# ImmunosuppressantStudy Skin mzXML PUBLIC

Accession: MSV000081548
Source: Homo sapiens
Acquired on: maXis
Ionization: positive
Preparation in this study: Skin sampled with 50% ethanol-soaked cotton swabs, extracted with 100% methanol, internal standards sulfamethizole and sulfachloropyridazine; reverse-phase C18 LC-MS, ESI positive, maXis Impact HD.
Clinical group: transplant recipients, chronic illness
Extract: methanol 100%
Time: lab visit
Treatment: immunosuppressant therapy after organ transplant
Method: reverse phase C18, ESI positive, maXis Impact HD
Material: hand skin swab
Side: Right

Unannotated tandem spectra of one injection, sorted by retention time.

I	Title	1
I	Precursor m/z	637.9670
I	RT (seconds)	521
#mz | Abund
107.0883 | 27
115.0785 | 27
117.0928 | 34
125.0966 | 41
141.1014 | 29
167.0662 | 36
173.1549 | 97
186.1837 | 30
204.1484 | 31
213.1089 | 29
215.1157 | 27
231.1933 | 36
232.1563 | 29
285.1501 | 27
311.2123 | 29
370.2572 | 47
371.2489 | 32
378.2318 | 28
383.2299 | 28
385.2348 | 40
411.3613 | 56
441.2966 | 36
505.3172 | 31
565.3831 | 33
634.7767 | 75
635.2743 | 94
635.4429 | 100
635.7687 | 52
636.1964 | 27
636.2766 | 59
636.4669 | 80
END

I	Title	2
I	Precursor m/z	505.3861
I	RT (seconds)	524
#mz | Abund
97.1036 | 3
109.1037 | 3
121.0960 | 3
125.0928 | 3
147.1181 | 3
149.0952 | 3
156.1437 | 3
157.1057 | 3
161.1299 | 3
184.8887 | 2
200.0601 | 3
256.2321 | 3
293.1650 | 3
317.3027 | 3
333.1612 | 3
349.1847 | 5
365.2887 | 3
411.2694 | 2
467.3560 | 3
487.3657 | 3
502.4314 | 2
503.2759 | 3
503.3201 | 4
503.4090 | 4
505.3864 | 100
END

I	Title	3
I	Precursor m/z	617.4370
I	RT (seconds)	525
#mz | Abund
107.0499 | 2
111.1159 | 2
139.0735 | 2
149.0956 | 2
175.0694 | 2
188.1541 | 2
189.1104 | 2
205.0871 | 2
233.1100 | 2
249.1101 | 2
261.1475 | 2
263.1638 | 2
277.1803 | 2
317.1719 | 2
318.1824 | 3
331.1016 | 2
331.1513 | 10
332.1584 | 3
333.1668 | 34
334.1706 | 6
335.1810 | 6
347.2227 | 2
361.1960 | 5
361.2301 | 5
362.1989 | 3
362.2358 | 3
363.2104 | 2
393.3573 | 2
412.3637 | 2
429.3719 | 2
461.3618 | 2
540.0101 | 2
614.4666 | 2
615.4193 | 13
615.5700 | 3
617.4384 | 100
END

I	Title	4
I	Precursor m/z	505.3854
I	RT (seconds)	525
#mz | Abund
98.0954 | 6
107.0870 | 7
129.0978 | 7
135.1165 | 4
151.0007 | 5
159.1168 | 4
163.1106 | 4
171.0169 | 6
221.1508 | 5
240.2634 | 5
249.1443 | 9
250.1008 | 5
321.1417 | 6
433.2182 | 5
443.2651 | 6
458.2708 | 3
502.3331 | 3
502.3945 | 4
503.3831 | 8
505.3851 | 100
END

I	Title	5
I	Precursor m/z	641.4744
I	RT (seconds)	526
#mz | Abund
101.0739 | 10
107.0870 | 8
141.0538 | 7
152.1113 | 7
161.0970 | 13
165.0900 | 11
165.1230 | 7
176.1567 | 7
209.0834 | 8
211.0939 | 49
255.2389 | 7
283.2571 | 9
293.1721 | 8
309.2820 | 8
313.2735 | 9
333.1637 | 8
335.2726 | 8
359.1877 | 8
361.2025 | 12
369.2237 | 8
371.2454 | 7
383.2152 | 7
385.2013 | 11
385.2329 | 13
386.2128 | 8
386.2437 | 8
387.2506 | 19
389.2299 | 12
397.3435 | 7
401.2316 | 15
411.3548 | 9
581.3801 | 9
607.4660 | 8
638.4918 | 14
639.4669 | 24
641.4724 | 100
END

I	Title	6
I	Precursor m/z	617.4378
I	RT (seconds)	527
#mz | Abund
111.0840 | 2
125.0928 | 1
139.0757 | 1
157.1008 | 2
165.0950 | 2
167.1098 | 3
171.1147 | 2
175.1108 | 2
183.0621 | 2
197.1128 | 3
210.1643 | 1
227.2034 | 1
233.1128 | 3
249.1088 | 2
255.2322 | 2
259.1679 | 2
275.1620 | 1
277.1819 | 2
283.2630 | 2
307.1872 | 2
317.1720 | 2
331.1499 | 2
333.1665 | 16
333.2691 | 2
334.1751 | 3
335.1810 | 5
345.2028 | 2
359.1826 | 2
361.1953 | 2
361.2367 | 3
363.2155 | 4
409.3435 | 2
410.3515 | 2
615.4326 | 6
615.5806 | 3
617.4388 | 100
END

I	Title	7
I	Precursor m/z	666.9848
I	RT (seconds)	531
#mz | Abund
101.0666 | 58
115.1110 | 90
157.1030 | 39
165.1245 | 54
171.1369 | 43
173.1541 | 100
175.0903 | 52
177.1120 | 44
184.0710 | 39
196.1078 | 46
205.1221 | 44
231.1959 | 40
282.1307 | 40
283.1786 | 37
309.2772 | 42
311.2187 | 54
317.1747 | 41
341.1613 | 39
369.2602 | 37
371.2249 | 46
372.2415 | 48
377.2270 | 61
385.1969 | 38
385.2380 | 47
387.2115 | 52
387.2771 | 46
411.3582 | 44
429.2791 | 45
503.3600 | 46
546.3756 | 44
631.3785 | 36
663.4915 | 44
664.4784 | 59
END

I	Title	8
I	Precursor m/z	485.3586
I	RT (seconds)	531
#mz | Abund
91.0546 | 5
95.0695 | 5
133.0832 | 5
147.0479 | 4
161.0994 | 5
163.0796 | 4
175.1515 | 4
200.9566 | 4
201.0878 | 100
202.0902 | 19
203.1074 | 3
219.0958 | 9
237.0728 | 4
240.0965 | 4
423.3354 | 5
466.5348 | 4
482.3843 | 8
483.1931 | 3
483.3321 | 4
485.3573 | 69
END

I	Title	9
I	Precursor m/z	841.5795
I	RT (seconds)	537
#mz | Abund
87.0448 | 67
89.0607 | 22
115.0738 | 23
117.0937 | 36
118.0937 | 19
119.0528 | 28
133.0857 | 40
135.1174 | 23
147.0470 | 43
147.1204 | 23
157.1238 | 34
163.0782 | 36
167.1066 | 30
177.1097 | 30
189.0918 | 19
203.1271 | 47
207.1049 | 33
209.1915 | 24
215.1673 | 24
221.1376 | 20
223.0643 | 20
233.1204 | 26
233.1696 | 23
239.0981 | 21
251.1306 | 37
253.2158 | 31
329.2075 | 26
331.1779 | 20
341.2029 | 27
355.0632 | 23
356.0686 | 30
561.3436 | 20
585.3466 | 23
839.5580 | 46
839.6501 | 60
841.5870 | 100
END

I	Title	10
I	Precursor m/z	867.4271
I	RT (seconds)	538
#mz | Abund
87.0450 | 28
89.0611 | 55
119.0534 | 66
133.0881 | 81
145.0689 | 19
147.0484 | 49
148.0506 | 21
159.1033 | 36
163.0781 | 82
167.0560 | 31
177.1114 | 100
189.0918 | 48
191.0743 | 23
207.1057 | 54
221.1360 | 31
225.0430 | 38
233.1203 | 24
239.0949 | 34
251.1298 | 19
269.1848 | 20
299.0628 | 41
331.1714 | 20
355.0701 | 34
425.2482 | 23
583.3182 | 24
585.3358 | 22
864.8008 | 22
865.5947 | 37
867.4174 | 30
END

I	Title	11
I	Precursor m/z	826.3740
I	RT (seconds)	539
#mz | Abund
89.0606 | 13
115.0745 | 4
117.0903 | 4
119.0533 | 10
133.0848 | 14
145.0671 | 5
147.0489 | 9
163.0776 | 8
167.0560 | 7
177.1146 | 6
207.1020 | 10
215.1767 | 3
225.0422 | 4
239.0923 | 8
240.0934 | 4
283.1746 | 4
375.1999 | 4
429.2962 | 4
823.5380 | 4
826.3763 | 100
END

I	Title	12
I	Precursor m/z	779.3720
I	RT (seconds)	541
#mz | Abund
89.0599 | 54
115.0748 | 19
117.0385 | 20
119.0523 | 71
133.0871 | 100
145.0677 | 31
147.0458 | 82
149.0429 | 25
163.0789 | 54
167.0551 | 34
177.1111 | 40
189.0953 | 24
191.0739 | 24
207.1059 | 63
221.0864 | 19
231.1372 | 21
233.1184 | 22
239.0936 | 41
281.2476 | 56
283.1739 | 30
283.2622 | 21
295.1548 | 20
299.0596 | 20
357.0691 | 20
775.5599 | 26
776.5627 | 29
777.5469 | 40
END

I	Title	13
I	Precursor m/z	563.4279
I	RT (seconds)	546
#mz | Abund
131.0829 | 3
133.0981 | 3
136.0888 | 3
147.1255 | 3
151.0765 | 3
151.1119 | 2
157.1005 | 3
184.8828 | 2
249.0719 | 3
277.1333 | 2
279.1623 | 4
279.2310 | 2
282.2805 | 2
307.1926 | 3
307.2241 | 3
310.2767 | 2
310.3105 | 5
321.1736 | 3
378.3722 | 5
379.3974 | 3
445.2629 | 3
508.5846 | 3
560.4319 | 3
561.3278 | 4
561.4191 | 6
563.4283 | 100
END

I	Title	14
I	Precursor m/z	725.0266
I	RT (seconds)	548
#mz | Abund
87.0460 | 27
89.0578 | 24
94.0740 | 23
115.0755 | 30
115.1102 | 45
117.0912 | 26
149.0973 | 33
151.1145 | 32
163.0727 | 28
173.1536 | 100
177.1147 | 22
231.1976 | 55
233.1669 | 41
233.2006 | 23
262.2511 | 51
284.2683 | 27
369.2551 | 25
371.2390 | 36
383.2171 | 25
391.2475 | 24
441.2288 | 22
443.2821 | 33
445.2565 | 40
469.2904 | 65
470.2947 | 33
471.3086 | 22
473.3109 | 30
503.3432 | 22
543.3890 | 24
546.5193 | 35
657.4899 | 22
721.5137 | 28
721.8317 | 24
722.5394 | 22
END

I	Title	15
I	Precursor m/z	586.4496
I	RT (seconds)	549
#mz | Abund
105.0767 | 10
109.1022 | 8
133.0879 | 7
159.1161 | 9
189.0388 | 8
193.1240 | 7
209.1113 | 15
213.1827 | 7
217.1085 | 8
219.1055 | 7
249.1124 | 7
271.1606 | 8
277.1370 | 11
295.2633 | 9
301.1763 | 77
302.1812 | 26
305.1735 | 100
305.2372 | 8
306.1721 | 10
311.2438 | 8
329.1703 | 8
329.2090 | 53
330.2233 | 15
331.1843 | 19
331.2279 | 7
333.1981 | 8
347.2157 | 13
383.2351 | 8
443.3481 | 13
458.3161 | 9
529.3884 | 8
543.2700 | 8
545.9236 | 8
551.3929 | 8
583.7374 | 9
586.4478 | 26
END

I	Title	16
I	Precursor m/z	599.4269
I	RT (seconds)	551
#mz | Abund
123.0783 | 7
127.1231 | 8
147.0840 | 7
159.0773 | 15
187.1066 | 9
201.0867 | 11
247.1300 | 8
275.1136 | 7
313.1829 | 8
313.3239 | 7
315.1514 | 19
316.1659 | 7
317.1721 | 35
319.1494 | 7
319.1885 | 24
343.1896 | 11
343.2220 | 44
344.2239 | 20
345.1638 | 7
345.2036 | 11
346.2080 | 9
347.2141 | 12
411.3588 | 22
413.3680 | 9
439.4031 | 7
443.3490 | 100
444.3513 | 37
445.3578 | 17
457.3652 | 10
476.3582 | 7
485.3551 | 20
486.3675 | 8
572.5729 | 9
596.8907 | 8
597.4650 | 15
599.4242 | 20
END

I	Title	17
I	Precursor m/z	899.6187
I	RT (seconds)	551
#mz | Abund
87.0447 | 100
117.0924 | 38
136.0841 | 14
175.1360 | 14
203.1279 | 57
204.1280 | 19
207.1014 | 17
229.1436 | 22
233.1792 | 16
261.1682 | 32
263.2313 | 21
313.1989 | 19
319.2136 | 14
415.3125 | 15
417.2448 | 19
418.2520 | 14
429.2876 | 16
460.2882 | 12
517.3795 | 18
533.3192 | 13
593.4602 | 20
597.4068 | 14
601.4411 | 19
613.4170 | 13
617.4257 | 15
627.3846 | 15
643.3803 | 15
645.3999 | 17
649.4163 | 13
707.4557 | 20
747.4788 | 13
759.5441 | 14
839.5857 | 13
895.6231 | 20
897.6592 | 47
899.6265 | 82
END

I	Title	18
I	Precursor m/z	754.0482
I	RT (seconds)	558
#mz | Abund
101.0579 | 16
115.0756 | 19
115.1119 | 18
117.0903 | 32
149.0957 | 16
163.1101 | 18
173.1537 | 79
174.1572 | 15
227.2005 | 100
231.1928 | 18
241.2157 | 48
255.2312 | 72
269.2463 | 26
270.2459 | 19
313.2029 | 17
345.1991 | 16
369.2575 | 19
371.2412 | 18
427.2914 | 15
445.2500 | 16
457.1128 | 17
469.2879 | 29
471.3057 | 27
473.2853 | 18
499.3426 | 17
543.3788 | 16
545.3649 | 20
601.4283 | 23
751.4362 | 17
751.5927 | 94
END

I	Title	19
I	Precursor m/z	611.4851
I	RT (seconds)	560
#mz | Abund
90.9275 | 2
101.0721 | 2
109.0663 | 2
131.0831 | 2
133.0858 | 2
149.0958 | 4
151.0769 | 2
159.1124 | 2
179.1404 | 2
187.1468 | 2
199.1150 | 2
199.1638 | 2
220.1422 | 2
255.2348 | 4
261.1545 | 2
277.1819 | 2
283.2613 | 7
284.2696 | 2
291.1604 | 2
294.2643 | 2
299.1583 | 2
301.1419 | 2
302.1369 | 2
319.2856 | 2
327.1924 | 12
328.1922 | 4
329.1668 | 3
329.2053 | 8
330.2083 | 3
347.2176 | 2
351.1771 | 2
353.2327 | 2
411.3580 | 3
609.0641 | 2
609.4764 | 4
611.4848 | 100
END

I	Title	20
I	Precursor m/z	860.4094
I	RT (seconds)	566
#mz | Abund
89.0605 | 44
115.0730 | 26
117.0950 | 20
119.0534 | 100
133.0871 | 61
145.0667 | 19
147.0448 | 35
149.0512 | 21
163.0780 | 26
165.0587 | 26
165.0774 | 18
167.0467 | 27
177.1141 | 50
188.1025 | 20
189.0952 | 21
207.1042 | 53
221.1389 | 18
223.0722 | 29
225.0412 | 30
231.1394 | 19
239.0968 | 30
240.0959 | 17
251.1285 | 18
269.2442 | 69
295.1638 | 20
299.0650 | 19
307.2637 | 25
323.1581 | 19
355.0734 | 26
793.5906 | 20
857.6180 | 28
858.6215 | 38
END

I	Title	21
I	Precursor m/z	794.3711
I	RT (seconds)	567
#mz | Abund
89.0611 | 17
115.0809 | 10
119.0513 | 31
133.0871 | 45
145.0687 | 14
147.0483 | 43
149.0477 | 10
151.1096 | 10
163.0788 | 29
165.0654 | 12
167.0573 | 17
177.1166 | 11
189.0957 | 23
207.1049 | 52
225.0442 | 12
239.0975 | 13
251.1308 | 16
282.2497 | 10
299.0625 | 16
309.2797 | 29
310.2805 | 18
355.0674 | 11
383.2294 | 11
513.3237 | 11
538.3583 | 12
791.5734 | 14
792.5995 | 100
END

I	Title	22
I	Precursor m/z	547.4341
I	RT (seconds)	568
#mz | Abund
107.0853 | 3
263.1629 | 100
264.1662 | 24
545.4482 | 2
547.4344 | 21
END

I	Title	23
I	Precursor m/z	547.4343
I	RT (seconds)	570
#mz | Abund
217.1198 | 2
263.1622 | 100
264.1654 | 15
547.4338 | 17
END

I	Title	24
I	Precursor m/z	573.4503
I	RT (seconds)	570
#mz | Abund
109.0665 | 8
110.0900 | 5
113.0496 | 4
122.1043 | 5
127.1124 | 5
141.0424 | 5
141.0921 | 4
159.1169 | 5
163.1259 | 4
179.1087 | 7
184.8765 | 4
211.1351 | 5
213.1768 | 4
223.0893 | 7
227.2011 | 12
228.2091 | 5
233.1151 | 100
234.1161 | 13
251.1251 | 13
261.1461 | 13
263.1629 | 74
264.1672 | 17
269.2444 | 6
280.2318 | 5
283.2630 | 17
284.2633 | 10
287.1750 | 6
290.1818 | 5
291.1939 | 67
292.1963 | 18
300.1112 | 5
399.2326 | 5
432.0266 | 5
509.0267 | 5
571.4384 | 8
573.4490 | 52
END

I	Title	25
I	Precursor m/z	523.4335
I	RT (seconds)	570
#mz | Abund
123.0435 | 4
135.0783 | 2
151.1163 | 2
157.0687 | 2
165.1287 | 2
193.0862 | 3
229.2067 | 2
240.1282 | 3
251.1262 | 3
283.1798 | 2
285.2703 | 2
323.2625 | 2
329.1920 | 2
477.4476 | 3
520.5878 | 2
521.5914 | 2
523.4347 | 100
END

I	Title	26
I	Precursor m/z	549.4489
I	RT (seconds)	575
#mz | Abund
115.1188 | 3
120.9907 | 3
122.0158 | 3
149.1125 | 3
167.1095 | 3
192.9869 | 4
193.0147 | 10
195.0186 | 2
211.0237 | 2
233.2128 | 3
240.2291 | 3
267.1588 | 3
278.2835 | 2
289.1177 | 3
298.3495 | 2
305.1374 | 9
306.1400 | 9
323.1555 | 5
451.3854 | 3
475.3638 | 3
482.2794 | 3
489.3242 | 3
546.3562 | 3
547.3486 | 2
547.4321 | 3
547.9084 | 3
549.4472 | 100
END

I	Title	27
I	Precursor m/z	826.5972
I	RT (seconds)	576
#mz | Abund
109.1026 | 17
149.0951 | 24
151.1134 | 17
177.1147 | 17
187.0708 | 16
207.1376 | 19
225.1537 | 16
227.1262 | 36
255.2316 | 100
256.2350 | 89
262.2639 | 20
269.2513 | 17
283.2628 | 58
284.2619 | 31
291.2303 | 16
339.1645 | 18
373.2485 | 17
395.2513 | 17
399.2483 | 16
401.2288 | 16
447.2574 | 17
485.2900 | 26
486.2877 | 16
509.3831 | 29
541.3087 | 16
545.3405 | 33
547.3734 | 16
549.4496 | 16
822.6605 | 17
822.8991 | 17
823.5794 | 34
823.6367 | 26
823.7243 | 25
824.5647 | 18
824.6163 | 28
826.6025 | 71
END

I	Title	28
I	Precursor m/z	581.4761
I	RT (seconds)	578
#mz | Abund
87.0383 | 3
111.1080 | 3
119.0847 | 3
149.1351 | 3
195.1118 | 3
213.9931 | 3
228.2152 | 4
255.2335 | 2
269.2505 | 3
271.2148 | 4
309.3259 | 2
371.2281 | 3
430.9556 | 4
578.6547 | 2
579.4877 | 8
581.4756 | 100
END

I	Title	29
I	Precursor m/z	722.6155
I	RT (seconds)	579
#mz | Abund
133.0868 | 2
205.1226 | 2
227.2025 | 19
228.2038 | 5
241.2178 | 4
255.1673 | 2
255.2328 | 100
256.2357 | 22
257.2373 | 2
269.2460 | 5
270.2541 | 3
283.2647 | 28
284.2681 | 7
401.2337 | 2
433.2957 | 2
719.5521 | 4
720.5377 | 3
720.5694 | 2
722.6121 | 5
END

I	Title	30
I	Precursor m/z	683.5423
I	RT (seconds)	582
#mz | Abund
115.0727 | 2
135.1173 | 1
151.1117 | 2
167.1071 | 3
175.1325 | 1
186.1210 | 2
193.1231 | 2
207.1361 | 2
215.1671 | 1
225.1488 | 1
233.1758 | 2
247.0898 | 1
255.2341 | 2
256.2317 | 3
257.2337 | 1
269.2407 | 2
283.2608 | 2
284.2644 | 2
310.2757 | 1
317.2105 | 1
346.2420 | 1
363.2479 | 2
385.2278 | 1
389.2490 | 2
399.2161 | 2
400.2204 | 2
401.2289 | 5
403.2427 | 6
427.2933 | 2
429.2832 | 2
431.2726 | 5
448.2970 | 2
679.4627 | 2
681.5628 | 10
683.5424 | 100
END

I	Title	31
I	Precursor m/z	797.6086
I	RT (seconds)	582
#mz | Abund
87.0447 | 12
158.9633 | 11
166.0995 | 9
176.1069 | 9
188.1041 | 9
195.1055 | 12
211.1325 | 11
221.2158 | 9
283.2509 | 11
318.1937 | 9
329.2016 | 14
388.2385 | 9
443.2654 | 9
483.2586 | 9
485.2853 | 22
486.2946 | 11
487.3055 | 29
501.3669 | 10
513.3203 | 29
514.3223 | 15
515.3315 | 18
515.3688 | 11
516.3419 | 16
517.3541 | 14
529.3348 | 11
599.4532 | 10
687.1529 | 11
697.5293 | 21
792.2925 | 9
793.6128 | 9
794.4847 | 9
794.6242 | 10
795.3897 | 10
795.5106 | 13
795.5981 | 55
797.6016 | 100
END

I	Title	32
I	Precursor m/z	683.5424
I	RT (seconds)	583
#mz | Abund
87.0451 | 1
117.0923 | 2
125.0958 | 1
151.1124 | 2
155.0728 | 1
175.1314 | 2
207.1378 | 2
227.2001 | 1
233.1752 | 2
245.1562 | 1
255.2317 | 2
256.2349 | 3
257.2439 | 1
284.2676 | 2
313.2013 | 1
327.2276 | 1
333.1612 | 1
345.2085 | 1
345.2386 | 2
363.2434 | 1
375.2139 | 1
385.2374 | 3
386.2391 | 1
387.2358 | 1
389.2421 | 1
399.2221 | 2
400.2183 | 1
401.2636 | 1
403.2450 | 3
431.2763 | 3
447.2935 | 1
505.3391 | 2
622.4226 | 2
679.4902 | 1
681.5538 | 3
683.5425 | 100
END

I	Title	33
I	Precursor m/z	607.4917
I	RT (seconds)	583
#mz | Abund
105.0788 | 6
107.0867 | 4
149.1370 | 4
153.0954 | 4
183.0663 | 4
183.1121 | 4
211.0994 | 4
253.2173 | 3
255.2278 | 3
268.2375 | 5
281.2264 | 3
281.2507 | 4
297.1405 | 5
309.2729 | 5
319.2212 | 5
322.3170 | 5
324.1861 | 4
327.1960 | 4
327.2338 | 4
333.1830 | 4
347.3063 | 4
349.2296 | 3
381.2949 | 3
437.1901 | 4
478.9967 | 4
544.2280 | 4
604.4075 | 5
605.3266 | 3
605.3752 | 6
605.4274 | 2
605.5117 | 55
607.4899 | 100
END

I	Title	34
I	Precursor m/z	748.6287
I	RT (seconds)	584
#mz | Abund
89.0600 | 4
93.0736 | 2
95.0856 | 2
99.0461 | 2
107.0871 | 2
121.1012 | 4
135.1159 | 5
137.1290 | 2
149.1324 | 2
157.1282 | 2
171.1387 | 2
177.1110 | 3
213.1826 | 4
219.2097 | 6
253.2154 | 10
254.2187 | 2
263.2373 | 3
267.2315 | 5
268.2343 | 2
281.2473 | 100
282.2503 | 19
283.2540 | 6
309.2778 | 3
419.2393 | 2
745.5591 | 10
746.5641 | 7
748.6248 | 7
END

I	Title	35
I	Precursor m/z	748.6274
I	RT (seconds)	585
#mz | Abund
95.0858 | 4
111.0790 | 3
115.0761 | 4
121.1033 | 4
125.0860 | 3
133.0872 | 3
151.1476 | 3
155.1051 | 4
167.1045 | 3
177.1154 | 8
183.1414 | 3
194.1220 | 4
213.1831 | 7
219.2102 | 11
227.2037 | 3
237.2201 | 3
253.2155 | 10
254.2189 | 4
255.2261 | 6
267.2305 | 8
269.2488 | 3
279.1632 | 3
281.2480 | 100
282.2502 | 29
283.2557 | 9
284.2711 | 3
287.1371 | 3
307.2622 | 8
309.2773 | 7
311.1962 | 6
329.3120 | 3
467.3106 | 5
580.4682 | 3
745.5610 | 19
746.5663 | 12
748.6266 | 5
END

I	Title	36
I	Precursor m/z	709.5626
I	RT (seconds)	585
#mz | Abund
109.0663 | 3
119.0870 | 2
134.0914 | 2
149.0373 | 2
151.1118 | 3
165.0923 | 3
166.0902 | 3
167.1029 | 4
177.1148 | 3
183.1048 | 3
188.1040 | 2
208.1169 | 2
217.1603 | 2
223.0976 | 2
227.0382 | 2
281.2495 | 6
282.2629 | 3
310.2772 | 2
311.2849 | 3
327.2257 | 3
361.2382 | 3
399.2174 | 3
401.2280 | 6
429.2567 | 4
431.2763 | 5
453.3013 | 2
554.0370 | 2
569.3047 | 2
639.4896 | 2
641.4606 | 2
642.2847 | 2
687.1265 | 3
688.1396 | 3
707.4747 | 3
707.5780 | 29
709.5570 | 100
END

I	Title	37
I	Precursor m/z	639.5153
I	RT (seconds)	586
#mz | Abund
109.0681 | 1
111.0780 | 1
117.0885 | 1
149.0999 | 1
150.0940 | 1
151.1140 | 1
173.1195 | 1
175.1061 | 1
177.1199 | 1
183.0686 | 1
189.1568 | 1
195.0523 | 1
195.9350 | 1
207.1058 | 1
209.0769 | 1
227.2119 | 1
233.0730 | 1
255.2298 | 2
256.2345 | 2
257.2321 | 2
258.2247 | 1
277.1454 | 1
283.2656 | 1
284.2606 | 1
299.1895 | 1
301.1372 | 1
310.2768 | 1
311.2849 | 1
327.1852 | 1
329.2064 | 1
330.2155 | 1
347.2122 | 1
575.4627 | 1
637.4276 | 1
637.5383 | 9
639.5151 | 100
END

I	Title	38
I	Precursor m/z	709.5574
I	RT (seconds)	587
#mz | Abund
81.0697 | 1
115.0791 | 1
133.0877 | 1
144.0781 | 1
151.1112 | 1
168.1072 | 1
177.1101 | 1
189.1294 | 1
207.1359 | 1
209.2007 | 1
223.1300 | 1
267.1586 | 1
279.1534 | 1
281.2476 | 3
282.2493 | 3
283.1671 | 1
303.1951 | 1
309.2795 | 1
310.2775 | 1
389.2613 | 1
401.2295 | 3
427.2442 | 2
427.2785 | 1
429.2549 | 2
431.2765 | 2
487.9503 | 1
641.4534 | 1
641.7943 | 1
643.5214 | 1
686.1156 | 1
686.7935 | 1
706.4749 | 2
706.6818 | 1
707.5753 | 9
707.9670 | 1
709.5565 | 100
END

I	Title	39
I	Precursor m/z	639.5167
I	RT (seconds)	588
#mz | Abund
91.0509 | 2
137.0958 | 1
179.1094 | 2
223.1317 | 1
255.2287 | 6
256.2351 | 4
257.2409 | 1
274.1735 | 2
277.1233 | 1
283.2613 | 4
297.1796 | 1
309.2766 | 2
317.1673 | 1
323.1369 | 2
325.2124 | 2
327.1901 | 5
329.2080 | 5
329.2398 | 2
331.2256 | 2
347.2148 | 3
349.1980 | 2
359.2726 | 2
411.3064 | 2
467.3098 | 2
607.4645 | 1
626.1315 | 2
636.3423 | 2
636.4838 | 1
637.2692 | 1
637.5374 | 45
637.6227 | 2
639.5170 | 100
END

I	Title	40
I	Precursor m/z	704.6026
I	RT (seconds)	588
#mz | Abund
95.0851 | 4
97.0654 | 3
109.1031 | 3
111.0838 | 2
121.1014 | 5
123.1155 | 3
125.0571 | 3
125.0950 | 3
133.0860 | 4
135.1173 | 4
141.0914 | 3
141.1272 | 3
149.1322 | 4
155.1147 | 2
177.1111 | 4
191.1793 | 3
213.1860 | 3
213.2169 | 3
219.2090 | 10
220.2176 | 3
253.2159 | 16
254.2203 | 3
267.2318 | 4
279.1605 | 2
281.2472 | 100
282.2512 | 20
283.2549 | 3
309.2804 | 6
377.2339 | 2
390.2357 | 3
391.2447 | 9
417.2555 | 2
451.3547 | 2
701.5330 | 15
702.5338 | 8
704.6096 | 3
END
